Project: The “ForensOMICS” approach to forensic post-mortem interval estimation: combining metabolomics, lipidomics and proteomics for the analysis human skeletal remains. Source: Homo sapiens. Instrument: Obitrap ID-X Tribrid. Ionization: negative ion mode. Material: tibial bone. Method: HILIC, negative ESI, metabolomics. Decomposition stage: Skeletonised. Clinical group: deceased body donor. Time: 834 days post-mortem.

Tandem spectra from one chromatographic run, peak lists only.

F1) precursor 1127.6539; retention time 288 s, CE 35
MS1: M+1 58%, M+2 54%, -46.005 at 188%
#1 1091.676	999
#2 339.780	279
#3 547.075	255
#4 453.930	243
#5 329.361	242
#6 187.926	210
#7 153.924	208
#8 223.901	199
#9 112.942	190
#10 127.135	172
#11 136.104	165

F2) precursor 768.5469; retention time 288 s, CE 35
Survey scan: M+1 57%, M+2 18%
#1 732.570	999
#2 768.546	722
#3 475.407	371
#4 474.404	255
#5 493.420	205
#6 561.436	185
#7 500.193	180
#8 724.966	175
#9 754.372	169
#10 276.117	166
#11 370.030	155
#12 130.086	139
#13 209.136	138
#14 115.855	113

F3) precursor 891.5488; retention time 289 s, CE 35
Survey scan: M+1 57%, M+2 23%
#1 100.933	999
#2 158.974	964
#3 115.920	739
#4 508.340	309
#5 299.066	295
#6 332.740	287
#7 299.242	260
#8 323.722	257
#9 224.895	247
#10 202.242	239
#11 211.947	225
#12 106.952	171
#13 112.973	171
#14 97.941	150

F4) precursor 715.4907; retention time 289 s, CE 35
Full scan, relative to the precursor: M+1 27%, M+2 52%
#1 679.517	999
#2 180.031	172
#3 545.858	169
#4 117.999	164
#5 361.764	164
#6 139.973	162
#7 268.931	162
#8 655.071	161

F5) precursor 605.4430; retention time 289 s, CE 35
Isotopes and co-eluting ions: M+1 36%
#1 100.933	999
#2 158.975	779
#3 115.920	312
#4 605.440	265
#5 559.433	202
#6 256.839	164
#7 181.030	162
#8 177.052	160
#9 112.984	150

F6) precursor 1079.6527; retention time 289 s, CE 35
#1 1043.674	999
#2 999.650	332
#3 610.640	77
#4 408.183	76
#5 169.935	70
#6 192.116	62
#7 129.005	58
#8 123.872	58

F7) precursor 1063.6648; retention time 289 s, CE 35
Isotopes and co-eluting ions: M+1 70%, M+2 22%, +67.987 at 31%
#1 1017.655	999
#2 973.632	416
#3 319.662	114
#4 198.962	108
#5 430.427	95
#6 437.999	93
#7 508.735	91
#8 130.884	74
#9 114.840	70
#10 123.866	67
#11 111.043	60

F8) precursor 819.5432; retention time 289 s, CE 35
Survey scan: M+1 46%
#1 112.985	999
#2 588.884	446
#3 596.361	430
#4 488.774	419
#5 639.658	381
#6 453.513	380
#7 161.892	362
#8 266.030	359
#9 121.160	269
#10 147.179	260
#11 125.138	259
#12 129.870	257
#13 100.089	227

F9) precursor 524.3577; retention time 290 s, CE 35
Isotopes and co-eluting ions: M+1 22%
#1 131.152	999
#2 273.161	939
#3 271.049	928
#4 356.915	762
#5 290.729	701

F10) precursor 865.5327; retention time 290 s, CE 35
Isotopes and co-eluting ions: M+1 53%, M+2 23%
#1 158.974	999
#2 100.933	731
#3 115.920	526
#4 256.314	232
#5 363.667	230
#6 149.855	218
#7 170.803	206
#8 193.171	193
#9 153.810	173
#10 109.949	139
#11 99.039	132
#12 91.992	127
#13 92.871	124
#14 91.996	110

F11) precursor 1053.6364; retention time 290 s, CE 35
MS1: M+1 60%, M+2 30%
#1 1017.657	999
#2 973.637	428
#3 915.035	155
#4 623.334	151
#5 825.865	149
#6 492.931	146
#7 373.865	146
#8 1018.203	142
#9 601.421	141
#10 194.857	137
#11 315.073	137
#12 177.921	132
#13 295.312	130
#14 172.107	127

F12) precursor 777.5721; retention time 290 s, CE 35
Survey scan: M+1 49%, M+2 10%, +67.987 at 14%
#1 732.570	999
#2 493.419	230
#3 475.408	186
#4 492.415	137
#5 523.429	131
#6 474.405	117
#7 522.425	72
#8 130.086	53
#9 714.514	48
#10 732.645	45
#11 734.282	40
#12 462.068	40
#13 229.219	36
#14 193.776	35

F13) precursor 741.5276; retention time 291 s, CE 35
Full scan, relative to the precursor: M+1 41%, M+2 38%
#1 705.552	999
#2 741.527	796
#3 466.400	630
#4 448.388	363
#5 496.409	152
#6 547.547	121
#7 369.206	119
#8 130.087	92
#9 149.098	90
#10 141.942	88
#11 151.972	80
#12 109.968	78
#13 110.892	76

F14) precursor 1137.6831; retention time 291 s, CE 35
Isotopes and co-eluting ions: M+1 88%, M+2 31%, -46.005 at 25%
#1 1091.677	999
#2 1047.650	346
#3 550.265	164
#4 437.427	137
#5 973.928	114
#6 324.266	108
#7 167.806	106
#8 246.852	98
#9 162.973	97
#10 168.843	97
#11 165.151	90

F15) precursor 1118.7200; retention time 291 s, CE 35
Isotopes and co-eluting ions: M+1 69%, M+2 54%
#1 1038.717	999
#2 1082.740	401
#3 814.891	327
#4 836.545	272
#5 175.824	219
#6 144.904	199
#7 127.892	191

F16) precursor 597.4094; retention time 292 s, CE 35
#1 196.862	999
#2 542.088	970
#3 582.387	959
#4 595.059	946
#5 139.140	863
#6 311.254	839
#7 115.078	808
#8 88.949	741

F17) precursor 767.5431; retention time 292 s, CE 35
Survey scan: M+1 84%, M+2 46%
#1 731.567	999
#2 767.543	851
#3 474.405	473
#4 492.415	376
#5 721.523	170
#6 522.424	168
#7 425.273	72
#8 130.086	69
#9 312.265	67
#10 506.452	64
#11 317.333	59
#12 350.170	58
#13 496.373	57
#14 168.114	57

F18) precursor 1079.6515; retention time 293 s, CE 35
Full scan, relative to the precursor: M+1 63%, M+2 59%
#1 1043.675	999
#2 999.650	204
#3 692.031	162
#4 759.828	155
#5 837.959	150
#6 1052.701	149
#7 220.134	142
#8 276.801	142
#9 713.599	138
#10 795.807	129
#11 416.261	126
#12 272.031	124
#13 189.943	118
#14 144.123	92

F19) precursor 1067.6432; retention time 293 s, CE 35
#1 1031.671	999
#2 1029.653	793
#3 987.646	636
#4 414.845	612
#5 320.784	580
#6 620.219	577
#7 543.412	575
#8 556.686	563
#9 307.000	554
#10 636.518	550
#11 362.434	532
#12 401.247	520
#13 426.030	504
#14 158.949	402

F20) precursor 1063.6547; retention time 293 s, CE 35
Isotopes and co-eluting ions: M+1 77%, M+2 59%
#1 1017.645	999
#2 411.333	234
#3 217.882	224
#4 429.861	222
#5 955.621	216
#6 321.751	214
#7 164.822	214
#8 391.819	209
#9 217.123	170
#10 136.855	146
#11 122.964	140
#12 131.916	137
#13 114.152	137
#14 109.104	119

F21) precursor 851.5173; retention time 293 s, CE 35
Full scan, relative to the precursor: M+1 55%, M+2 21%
#1 158.975	999
#2 100.933	619
#3 115.920	444
#4 564.907	66
#5 690.214	66
#6 309.002	63
#7 756.456	63
#8 650.854	62
#9 153.084	61
#10 486.303	58
#11 180.040	55
#12 279.070	55
#13 343.112	54
#14 199.123	53

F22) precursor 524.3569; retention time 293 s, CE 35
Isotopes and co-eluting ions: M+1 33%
#1 503.676	999
#2 217.828	958
#3 470.729	883

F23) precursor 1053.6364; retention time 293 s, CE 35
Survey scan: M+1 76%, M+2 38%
#1 1017.658	999
#2 456.665	292
#3 286.736	231
#4 143.012	179
#5 132.174	171
#6 135.024	162

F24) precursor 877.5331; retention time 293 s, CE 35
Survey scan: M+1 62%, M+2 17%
#1 158.975	999
#2 100.933	611
#3 115.920	429
#4 101.933	200
#5 159.975	156
#6 116.920	100
#7 448.399	99
#8 362.651	95
#9 590.916	92
#10 844.404	91
#11 429.445	90
#12 376.655	90
#13 275.219	89
#14 182.223	89

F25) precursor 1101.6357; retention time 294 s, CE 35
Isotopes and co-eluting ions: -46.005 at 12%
#1 1065.660	999
#2 1021.635	257
#3 536.248	116
#4 636.191	45
#5 194.810	44
#6 376.320	43
#7 320.395	42
#8 276.699	42
#9 230.741	39
#10 151.986	34
#11 144.852	32
#12 114.940	31
#13 109.968	30

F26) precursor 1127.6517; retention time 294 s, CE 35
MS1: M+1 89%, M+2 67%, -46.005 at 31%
#1 1091.676	999
#2 1047.652	285
#3 466.210	118
#4 569.060	90
#5 234.168	88
#6 116.109	51

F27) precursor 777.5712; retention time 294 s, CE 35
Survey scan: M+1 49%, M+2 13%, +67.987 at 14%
#1 732.570	999
#2 475.408	243
#3 493.419	231
#4 523.429	152
#5 474.405	142
#6 492.414	119
#7 130.087	71
#8 522.424	68
#9 168.113	59
#10 186.123	56
#11 544.011	55
#12 208.113	52
#13 475.444	49
#14 177.852	45

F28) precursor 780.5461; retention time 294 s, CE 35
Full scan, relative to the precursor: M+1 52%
#1 780.545	999
#2 717.551	533
#3 496.978	179
#4 692.533	174
#5 473.841	170
#6 591.945	165
#7 142.829	139
#8 149.953	135
#9 153.841	134
#10 135.894	124
#11 127.066	109
#12 89.041	81

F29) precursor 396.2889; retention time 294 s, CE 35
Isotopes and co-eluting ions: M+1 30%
#1 396.289	999
#2 116.050	365
#3 173.403	14

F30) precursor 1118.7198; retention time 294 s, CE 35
#1 1038.723	999
#2 850.389	888
#3 831.104	825
#4 367.168	818
#5 445.652	714
#6 250.292	687
#7 143.043	578
#8 191.987	563
#9 147.019	534
#10 153.145	528
#11 109.013	462
